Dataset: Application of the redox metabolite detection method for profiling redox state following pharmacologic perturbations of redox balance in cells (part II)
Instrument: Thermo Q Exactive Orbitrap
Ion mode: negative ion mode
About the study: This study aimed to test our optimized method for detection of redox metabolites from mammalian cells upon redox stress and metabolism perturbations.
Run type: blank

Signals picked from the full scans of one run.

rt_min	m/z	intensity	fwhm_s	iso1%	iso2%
4.66	242.104	2.2e4	11	-	-
4.67	205.832	3.0e4	11	-	-
4.67	223.799	3.0e4	8	-	-
4.67	116.072	2.9e4	11	-	-
4.67	381.028	2.8e4	7	-	-
4.67	239.202	2.7e4	11	-	-
4.67	226.109	2.7e4	7	-	-
4.67	211.145	2.7e4	22	-	-
4.67	352.895	2.2e4	7	-	-
4.67	269.140	2.0e4	13	-	-
4.67	189.077	2.0e4	9	-	-
4.67	366.941	2.0e4	15	-	-
4.71	181.014	3.7e4	55	-	-
4.71	166.016	3.5e4	15	-	-
4.71	197.097	3.2e4	11	-	-
4.71	315.254	2.4e4	37	-	-
4.71	249.023	2.4e4	15	-	-
4.71	423.222	2.3e4	11	-	-
4.71	167.054	2.0e4	15	-	-
4.71	381.232	2.0e4	9	-	-
4.71	286.891	2.0e4	20	-	-
4.71	327.218	1.9e4	7	-	-
4.71	321.211	1.7e4	7	-	-
4.75	169.135	3.1e4	72	-	-
4.75	189.943	2.9e4	24	-	-
4.75	211.171	2.9e4	70	-	-
4.75	221.801	2.6e4	7	-	-
4.75	187.134	2.5e4	28	-	-
4.75	305.212	2.1e4	4	-	-
4.75	232.925	1.9e4	20	-	-
4.75	309.154	1.9e4	4	-	-
4.75	243.124	1.8e4	17	-	-
4.75	336.901	1.8e4	13	-	-
4.78	140.072	3.5e4	85	-	-
4.78	214.190	3.1e4	85	-	-
4.78	186.115	2.8e4	20	-	-
4.78	127.113	2.8e4	9	-	-
4.78	211.098	2.8e4	13	-	-
4.78	96.989	2.6e4	17	-	-
4.78	273.917	2.6e4	15	-	-
